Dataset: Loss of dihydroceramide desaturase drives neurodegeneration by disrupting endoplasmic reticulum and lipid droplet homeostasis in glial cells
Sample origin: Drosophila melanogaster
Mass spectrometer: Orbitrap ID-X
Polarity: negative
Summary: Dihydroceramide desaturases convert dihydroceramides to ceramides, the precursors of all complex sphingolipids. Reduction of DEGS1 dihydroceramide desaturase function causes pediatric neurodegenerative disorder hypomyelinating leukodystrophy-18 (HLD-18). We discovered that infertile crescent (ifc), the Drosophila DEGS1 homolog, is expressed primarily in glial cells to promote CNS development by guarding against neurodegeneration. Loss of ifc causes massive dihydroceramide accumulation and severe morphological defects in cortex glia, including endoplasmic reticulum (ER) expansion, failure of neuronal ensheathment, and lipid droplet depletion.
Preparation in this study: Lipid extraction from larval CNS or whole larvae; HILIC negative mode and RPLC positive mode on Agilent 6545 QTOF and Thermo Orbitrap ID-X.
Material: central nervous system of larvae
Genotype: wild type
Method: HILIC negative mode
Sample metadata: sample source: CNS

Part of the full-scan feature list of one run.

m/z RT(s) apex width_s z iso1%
158.923 406 7.6e3 11 - -
196.951 406 7.6e3 13 - -
414.847 406 6.0e3 21 - -
308.058 406 5.1e3 32 - -
314.906 406 4.2e3 57 - -
300.050 406 3.9e3 7 - -
298.071 406 3.8e3 9 - -
96.975 406 3.5e3 13 - -
137.940 406 1.9e3 19 - -
392.906 406 1.9e3 7 - -
610.802 408 1.7e4 19 1 9
216.929 408 7.5e3 65 - -
156.946 408 6.5e3 33 - -
135.945 408 4.6e3 19 - -
706.806 408 2.3e3 15 - -
586.849 408 2.0e3 13 - -
133.011 409 1.5e4 7 - -
512.820 409 9.8e3 15 1 13
302.534 409 7.8e3 11 - -
118.951 409 7.2e3 21 - -
80.963 409 3.6e3 9 - -
445.019 409 3.0e3 8 - -
116.934 409 2.8e3 19 - -
608.839 409 2.8e3 28 - -
75.009 409 2.4e3 13 - -
326.989 409 2.0e3 19 - -
158.036 409 1.9e3 9 - -
230.991 411 1.0e4 17 - -
148.040 411 5.7e3 15 - -
67.342 411 2.8e3 9 - -
85.029 411 2.7e3 13 - -
93.019 411 2.7e3 8 - -
87.045 411 2.4e3 11 - -
144.056 411 2.4e3 17 - -
115.040 411 2.2e3 13 - -
275.022 413 2.1e4 9 1 10
347.041 413 8.4e3 9 - -
412.884 413 6.3e3 28 - -
135.945 413 5.0e3 36 - -
644.910 413 2.9e3 23 - -
71.014 413 2.7e3 11 - -
136.051 413 2.1e3 11 - -
108.020 413 2.0e3 15 - -
127.897 413 1.8e3 19 - -
115.002 415 1.9e4 13 - -
274.026 415 4.6e3 9 - -
179.055 415 4.1e3 11 - -
110.024 415 2.7e3 13 - -
122.025 415 2.1e3 13 - -
133.025 415 1.8e3 8 - -
114.936 417 6.2e3 9 - -
102.056 417 3.5e3 13 - -
109.041 417 3.5e3 19 - -
105.936 419 4.7e3 17 - -
117.019 419 3.5e3 15 - -
333.060 419 3.3e3 9 - -
87.045 419 2.1e3 8 - -
140.010 421 1.3e4 8 1 11
229.012 421 5.8e3 9 - -
152.986 421 4.0e3 8 - -
293.177 421 3.3e3 15 - -
531.921 421 3.2e3 10 - -
120.056 421 2.7e3 11 - -
115.040 421 2.6e3 10 - -
86.025 421 2.1e3 8 - -
334.880 423 9.6e3 34 - -
255.229 423 9.5e3 8 - -
236.903 423 9.3e3 29 - -
237.989 423 7.7e3 11 - -
80.965 423 6.5e3 11 - -
135.045 423 4.8e3 19 - -
322.044 423 4.4e3 8 - -
106.041 423 3.6e3 19 - -
109.041 423 3.4e3 8 - -
137.035 423 3.1e3 25 - -
164.071 423 2.7e3 10 - -
111.056 423 2.5e3 19 - -
172.063 423 2.3e3 38 - -
170.996 423 2.2e3 8 - -
137.940 423 1.9e3 27 - -
148.040 425 7.0e3 13 - -
114.936 425 6.3e3 11 - -
94.013 425 3.5e3 19 - -
75.009 425 2.9e3 13 - -
255.227 425 2.6e3 26 - -
100.040 425 2.5e3 23 - -
503.164 425 2.2e3 8 - -
160.025 426 6.4e3 8 - -
107.934 426 3.4e3 31 - -
138.031 426 3.3e3 19 - -
85.029 426 3.1e3 23 - -
144.975 426 2.5e3 17 - -
108.020 426 2.2e3 13 - -
103.015 428 2.2e3 21 - -
94.030 428 2.0e3 23 - -
141.030 430 2.6e3 23 - -
162.982 430 2.6e3 25 - -
93.035 430 2.6e3 17 - -
98.967 430 2.0e3 15 - -
357.000 432 1.2e4 10 - -
524.002 432 1.1e4 11 1 16
121.029 432 5.4e3 21 - -
346.056 432 5.0e3 10 - -
125.900 432 4.8e3 15 - -
142.051 432 4.8e3 8 - -
621.979 432 4.6e3 10 - -
133.040 432 4.0e3 30 - -
96.009 432 3.9e3 34 - -
109.041 432 3.9e3 11 - -
170.997 432 3.8e3 11 - -
283.259 432 3.4e3 15 - -
129.019 432 2.8e3 25 - -
115.040 432 2.5e3 17 - -
154.026 432 2.4e3 17 - -
85.004 432 2.3e3 17 - -
122.036 432 2.1e3 32 - -
97.041 434 2.2e4 10 - -
134.047 434 1.2e4 23 1 6
174.947 434 5.9e3 15 - -
147.030 434 5.1e3 21 - -
75.009 434 3.7e3 13 - -
138.031 434 3.6e3 11 - -
154.062 434 3.5e3 17 - -
87.045 434 2.8e3 15 - -
197.895 434 2.6e3 27 - -
120.056 434 2.6e3 17 - -
112.040 434 2.5e3 23 - -
132.056 434 2.3e3 19 - -
180.952 434 2.3e3 17 - -
112.004 434 2.1e3 27 - -
102.020 438 4.4e3 57 - -
125.035 438 3.1e3 15 - -
314.880 438 2.2e3 29 - -
162.067 438 2.0e3 8 - -
254.913 440 1.1e4 34 - -
114.936 440 6.8e3 11 - -
135.045 440 5.9e3 10 - -
96.009 440 4.6e3 17 - -
106.041 440 4.5e3 17 - -
118.951 440 4.2e3 25 - -
137.035 440 3.9e3 10 - -
124.040 440 3.2e3 55 - -
98.967 440 2.8e3 21 - -
155.046 440 2.6e3 32 - -
87.045 440 2.4e3 8 - -
297.244 440 2.2e3 107 - -
159.965 440 2.2e3 25 - -
127.897 440 2.1e3 27 - -
311.169 440 2.0e3 50 - -
122.025 440 2.0e3 21 - -
160.025 442 1.2e4 38 - -
174.947 442 8.8e3 23 - -
283.259 442 6.1e3 19 - -
130.051 442 5.0e3 29 - -
157.123 442 5.0e3 53 - -
141.030 442 3.5e3 11 - -
159.031 442 3.4e3 27 - -
110.025 442 3.4e3 57 - -
90.971 442 3.4e3 19 - -
154.026 442 3.0e3 11 - -
148.051 442 2.9e3 34 - -
336.887 442 2.8e3 21 - -
86.025 442 2.7e3 34 - -
100.040 442 2.7e3 29 - -
158.082 442 2.2e3 31 - -
180.952 442 2.2e3 11 - -
194.900 442 2.2e3 27 - -
146.025 442 2.2e3 69 - -
239.140 442 2.1e3 44 - -
103.015 442 2.1e3 19 - -
94.030 442 2.1e3 8 - -
163.024 442 2.1e3 19 - -
104.035 442 2.1e3 17 - -
161.045 442 2.0e3 46 - -
146.036 442 1.9e3 34 - -
110.036 442 1.9e3 10 - -
194.906 444 2.1e4 11 - -
289.033 444 1.4e4 10 - -
107.025 444 5.8e3 122 - -
116.025 444 5.6e3 141 - -
76.970 444 5.3e3 32 - -
125.900 444 4.5e3 19 - -
117.019 444 4.5e3 19 - -
94.013 444 4.1e3 17 - -
117.928 444 3.3e3 13 - -
154.062 444 3.1e3 23 - -
174.041 444 2.8e3 25 - -
144.057 444 2.7e3 23 - -
454.977 444 2.2e3 19 - -
199.170 444 2.2e3 46 - -
127.051 445 3.9e3 40 - -
181.052 445 3.6e3 38 - -
132.030 445 2.5e3 13 - -
143.108 445 2.3e3 34 - -
306.077 445 2.2e3 65 - -
266.088 445 2.1e3 8 - -
156.056 445 2.1e3 32 - -
143.915 445 2.1e3 29 - -
378.981 445 2.0e3 11 - -
165.030 445 1.9e3 34 - -
83.025 447 2.4e4 32 - -
221.060 447 6.9e3 11 - -
102.056 447 5.3e3 50 - -
175.036 447 4.6e3 10 - -
237.125 447 4.1e3 141 - -
144.975 447 4.1e3 8 - -
129.019 447 3.6e3 15 - -
85.029 447 3.5e3 13 - -
90.971 447 3.3e3 8 - -
139.051 447 3.2e3 36 - -
105.046 447 3.0e3 17 - -
234.914 447 2.9e3 29 - -
325.185 447 2.4e3 34 - -
132.057 447 2.3e3 13 - -
123.056 447 2.3e3 40 - -
110.036 447 2.2e3 46 - -
238.910 447 2.0e3 44 - -
274.873 447 2.0e3 27 - -
135.056 447 1.9e3 44 - -
194.906 449 2.5e4 25 - -
255.229 449 1.1e4 25 1 10
147.030 449 5.9e3 42 - -
97.040 449 5.4e3 27 - -
109.041 449 4.5e3 27 - -
195.906 449 4.1e3 17 - -
112.040 449 3.3e3 29 - -
164.072 449 3.3e3 34 - -
142.041 449 3.1e3 49 - -
120.057 449 3.1e3 25 - -
252.924 449 2.5e3 23 - -
283.257 449 2.3e3 27 - -
144.066 449 2.3e3 75 - -
118.998 449 2.2e3 10 - -
157.087 449 2.0e3 13 - -
276.895 449 1.9e3 34 - -
153.030 449 1.8e3 19 - -
116.927 451 8.9e3 10 - -
117.929 451 5.2e3 17 - -
172.958 451 3.6e3 19 - -
111.056 451 3.4e3 29 - -
144.020 451 2.9e3 48 - -
112.004 451 2.6e3 23 - -
131.035 451 2.5e3 61 - -
156.041 451 2.2e3 15 - -
272.884 451 2.2e3 40 - -
134.047 453 1.4e4 15 1 5
116.034 453 6.9e3 13 - -
114.936 453 6.8e3 13 - -
173.009 453 6.7e3 10 - -
162.982 453 3.3e3 23 - -
140.012 453 2.6e3 8 - -
105.046 453 2.5e3 21 - -
136.962 453 2.4e3 55 - -
151.051 453 2.3e3 34 - -
143.036 453 2.2e3 23 - -
158.944 453 2.1e3 19 - -
182.036 453 1.8e3 32 - -
98.025 455 2.4e4 23 - -
135.045 455 6.5e3 17 - -
142.051 455 5.5e3 48 - -
157.123 455 4.8e3 10 - -
129.019 455 4.8e3 11 - -
130.051 455 4.4e3 44 - -
141.030 455 4.0e3 25 - -
130.931 455 3.3e3 23 - -
139.051 455 3.3e3 19 - -
194.903 455 3.0e3 36 - -
129.039 455 2.5e3 54 - -
107.050 455 2.1e3 25 - -
156.946 457 1.0e4 63 - -
111.020 457 5.5e3 23 - -
144.975 457 4.7e3 17 - -
75.009 457 4.2e3 38 - -
172.063 457 4.0e3 46 - -
93.019 457 3.9e3 63 - -
108.020 457 3.0e3 50 - -
115.040 457 2.8e3 23 - -
235.954 457 2.5e3 31 - -
129.030 457 2.4e3 34 - -
150.056 457 2.1e3 36 - -
122.907 457 2.0e3 31 - -
87.003 457 2.0e3 21 - -
194.937 459 3.9e3 8 - -
138.970 459 3.8e3 6 - -
129.056 459 3.7e3 53 - -
155.046 459 3.5e3 13 - -
93.008 459 2.7e3 13 - -
118.942 459 2.3e3 8 - -
133.052 459 1.9e3 42 - -
114.056 461 7.3e3 63 - -
111.056 461 3.5e3 21 - -
98.956 461 2.9e3 10 - -
174.041 461 2.9e3 27 - -
157.087 461 2.5e3 11 - -
127.015 461 2.2e3 51 - -
153.030 461 2.2e3 11 - -
135.045 463 6.1e3 10 - -
157.123 463 4.5e3 13 - -
87.045 463 3.2e3 13 - -
142.041 463 3.2e3 36 - -
195.906 463 2.9e3 11 - -
136.040 463 2.8e3 17 - -
81.046 463 2.6e3 40 - -
269.212 463 2.5e3 59 - -
169.098 463 2.3e3 82 - -
73.029 463 2.3e3 23 - -
122.036 463 2.3e3 19 - -
116.934 463 2.2e3 8 - -
143.071 463 2.1e3 48 - -
134.036 463 2.0e3 19 - -
270.925 463 2.0e3 10 - -
96.959 465 2.1e4 13 - -
357.000 465 1.1e4 11 - -
519.054 465 8.4e3 8 - -
356.990 465 6.9e3 8 - -
378.981 465 5.2e3 13 - -
118.951 465 2.9e3 17 - -
199.001 465 2.4e3 8 - -
86.025 465 2.4e3 15 - -
132.056 465 2.4e3 15 - -
476.960 465 2.0e3 10 - -
156.056 465 1.9e3 13 - -
83.025 467 2.3e4 12 - -
259.016 467 6.5e3 11 - -
112.004 467 3.1e3 61 - -
155.046 467 2.6e3 19 - -
93.035 467 2.5e3 19 - -
160.962 467 2.3e3 10 - -
167.036 467 2.0e3 23 - -
122.907 467 2.0e3 40 - -
88.987 468 1.9e4 12 1 8
402.995 468 7.2e3 10 - -
186.965 468 3.3e3 17 - -
129.056 468 2.5e3 13 - -
187.098 468 2.3e3 50 - -
157.052 470 1.1e4 48 - -
99.926 470 1.1e4 52 - -
138.031 470 6.0e3 38 - -
159.031 470 5.1e3 29 - -
154.947 470 3.9e3 33 - -
125.036 470 3.6e3 25 - -
107.934 470 3.6e3 21 - -
120.057 470 3.5e3 31 - -
158.036 470 3.5e3 54 - -
172.958 470 3.4e3 19 - -
124.040 470 3.1e3 27 - -
160.015 470 2.6e3 21 - -
262.953 470 2.4e3 15 - -
127.015 470 2.1e3 12 - -
210.972 470 1.9e3 10 - -
99.925 470 1.9e3 61 - -
114.936 472 7.9e3 44 - -
121.029 472 7.2e3 230 - -
144.975 472 4.4e3 15 - -
141.030 472 3.6e3 10 - -
165.030 472 2.6e3 17 - -
154.942 472 2.4e3 29 - -
166.957 472 2.4e3 31 - -
122.025 472 2.2e3 33 - -
88.987 474 2.0e4 13 - -
99.019 474 8.7e3 17 - -
135.045 474 7.1e3 17 - -
125.900 474 4.9e3 38 - -
136.051 474 4.1e3 71 - -
665.217 474 3.5e3 12 - -
174.947 474 3.5e3 6 - -
136.040 474 3.3e3 71 - -
143.035 474 3.2e3 52 - -
100.040 474 3.1e3 31 - -
262.963 474 2.8e3 8 - -
94.030 474 2.5e3 13 - -
170.036 474 2.2e3 19 - -
171.910 474 2.0e3 12 - -
162.067 474 1.9e3 15 - -
123.020 474 1.9e3 19 - -
194.869 474 1.9e3 98 - -
133.041 476 4.5e3 19 - -
174.937 476 4.1e3 8 - -
216.919 476 2.8e3 19 - -
86.025 476 2.5e3 17 - -
85.004 476 2.2e3 23 - -
98.956 478 2.5e4 8 - -
98.955 478 5.0e3 8 - -
98.964 478 3.2e3 8 - -
105.046 478 2.1e3 13 - -
194.925 480 1.2e4 8 - -
118.942 480 1.2e4 13 - -
174.937 480 1.1e4 8 - -
216.910 480 1.0e4 10 - -
98.965 480 5.3e3 13 - -
97.959 480 4.9e3 8 - -
270.926 480 3.4e3 10 - -
252.915 480 2.1e3 8 - -
505.990 484 2.5e4 10 1 8
184.983 484 1.6e4 8 - -
527.960 484 8.9e3 11 1 20
274.981 484 5.2e3 10 - -
263.476 484 4.8e3 8 - -
93.019 484 4.6e3 15 - -
284.911 484 3.1e3 10 - -
